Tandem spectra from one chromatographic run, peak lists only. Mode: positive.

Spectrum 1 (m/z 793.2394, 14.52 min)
data = [(776.294, 8), (775.276, 83), (708.382, 10), (707.146, 100), (689.386, 52), (670.880, 3), (621.223, 10), (603.211, 45), (585.152, 5), (535.206, 24), (518.209, 5), (517.168, 56), (498.733, 3), (449.293, 41), (431.159, 41), (413.023, 4), (363.156, 18), (345.213, 16), (326.972, 3), (277.102, 4), (259.044, 5), (241.110, 3)]

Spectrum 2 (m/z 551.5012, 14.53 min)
data = [(507.513, 17), (464.514, 6), (463.428, 22), (445.090, 2), (419.471, 4), (358.299, 12), (357.234, 66), (328.308, 12), (327.290, 100), (313.381, 38), (309.187, 13), (283.260, 6), (269.263, 8), (265.265, 10), (239.288, 6), (225.260, 2), (221.182, 19), (177.198, 30), (161.166, 2)]

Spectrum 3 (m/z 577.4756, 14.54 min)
data = [(559.414, 2), (534.577, 3), (533.472, 15), (490.568, 4), (489.580, 17), (471.139, 3), (445.461, 2), (384.276, 8), (383.283, 38), (339.286, 24), (328.336, 12), (327.292, 100), (309.320, 12), (283.280, 6), (265.165, 9), (239.294, 6), (223.215, 2), (221.144, 16), (179.220, 2), (177.153, 23), (134.144, 2), (123.156, 2)]

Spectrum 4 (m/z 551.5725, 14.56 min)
data = [(508.472, 6), (507.406, 19), (463.465, 27), (420.437, 3), (419.384, 3), (358.409, 11), (357.270, 61), (328.325, 14), (327.281, 100), (314.358, 7), (313.315, 40), (309.267, 14), (283.196, 8), (269.285, 11), (265.144, 11), (239.247, 5), (225.048, 3), (221.177, 26), (178.213, 2), (177.226, 30), (133.169, 43), (117.105, 5)]

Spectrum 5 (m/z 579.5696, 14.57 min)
data = [(536.670, 5), (535.508, 14), (533.436, 6), (492.510, 5), (491.461, 14), (490.677, 3), (489.520, 7), (386.340, 10), (385.195, 43), (383.353, 13), (341.339, 25), (339.318, 9), (328.341, 14), (327.298, 100), (309.214, 12), (283.260, 7), (265.205, 12), (239.237, 4), (221.222, 20), (178.213, 3), (177.144, 28), (133.107, 37)]

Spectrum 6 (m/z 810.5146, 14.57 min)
data = [(794.331, 30), (793.287, 100), (776.251, 5), (775.273, 15), (708.262, 8), (707.197, 22), (690.408, 4), (689.226, 10), (621.197, 2), (604.389, 3), (603.224, 11), (536.272, 2), (535.178, 10), (518.275, 3), (517.297, 12), (450.299, 2), (449.239, 13), (431.224, 9), (363.147, 5), (345.084, 4)]

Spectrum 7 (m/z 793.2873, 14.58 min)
data = [(776.486, 4), (775.325, 68), (708.144, 9), (707.227, 100), (690.400, 5), (689.214, 47), (621.325, 14), (604.235, 3), (603.240, 45), (584.936, 4), (535.276, 24), (534.628, 3), (518.257, 4), (517.183, 53), (450.082, 3), (449.200, 38), (431.275, 34), (363.144, 23), (345.169, 25), (327.091, 3), (277.047, 4), (259.163, 7)]

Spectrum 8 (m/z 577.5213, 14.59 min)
data = [(559.306, 4), (534.520, 4), (533.472, 11), (490.435, 4), (489.499, 17), (471.559, 3), (384.426, 8), (383.245, 35), (339.280, 23), (328.222, 14), (327.190, 100), (309.332, 11), (283.211, 6), (265.163, 8), (239.249, 7), (221.214, 18), (195.214, 4), (178.087, 2), (177.230, 26), (133.099, 33)]

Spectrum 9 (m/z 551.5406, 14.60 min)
data = [(533.502, 3), (508.553, 4), (507.522, 19), (463.517, 25), (445.331, 3), (419.448, 3), (358.372, 16), (357.270, 64), (328.340, 18), (327.214, 100), (314.379, 5), (313.284, 38), (309.284, 15), (283.335, 8), (269.286, 11), (265.299, 11), (239.102, 7), (225.227, 2), (221.134, 26), (178.205, 2), (177.136, 28), (139.157, 2)]

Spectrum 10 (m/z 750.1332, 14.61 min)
data = [(747.430, 36), (698.989, 17), (697.929, 45), (689.157, 19), (688.465, 20), (671.189, 17), (645.575, 25), (611.834, 18), (603.165, 25), (602.327, 17), (585.030, 24), (552.331, 23), (516.960, 19), (466.408, 37), (449.281, 18), (431.151, 20), (412.933, 21), (380.159, 25), (345.154, 24), (326.986, 60), (241.002, 82), (155.094, 100)]

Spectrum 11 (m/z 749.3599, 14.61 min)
data = [(747.527, 35), (746.791, 17), (732.545, 15), (724.405, 20), (698.061, 41), (689.034, 26), (688.211, 19), (645.932, 33), (638.439, 16), (602.376, 16), (552.289, 24), (517.017, 22), (498.950, 19), (466.376, 29), (380.222, 25), (368.418, 20), (345.224, 28), (327.054, 56), (259.142, 21), (240.918, 73), (156.086, 15), (155.080, 100)]

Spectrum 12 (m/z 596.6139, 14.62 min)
data = [(580.588, 32), (579.514, 100), (578.510, 14), (577.478, 39), (327.255, 3)]

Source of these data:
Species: Natrarchaeobius chitinivorans
Instrument: LTQ XL
Sample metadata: material: archaeal biomass lipid extract; setting: hypersaline lake isolate
Project: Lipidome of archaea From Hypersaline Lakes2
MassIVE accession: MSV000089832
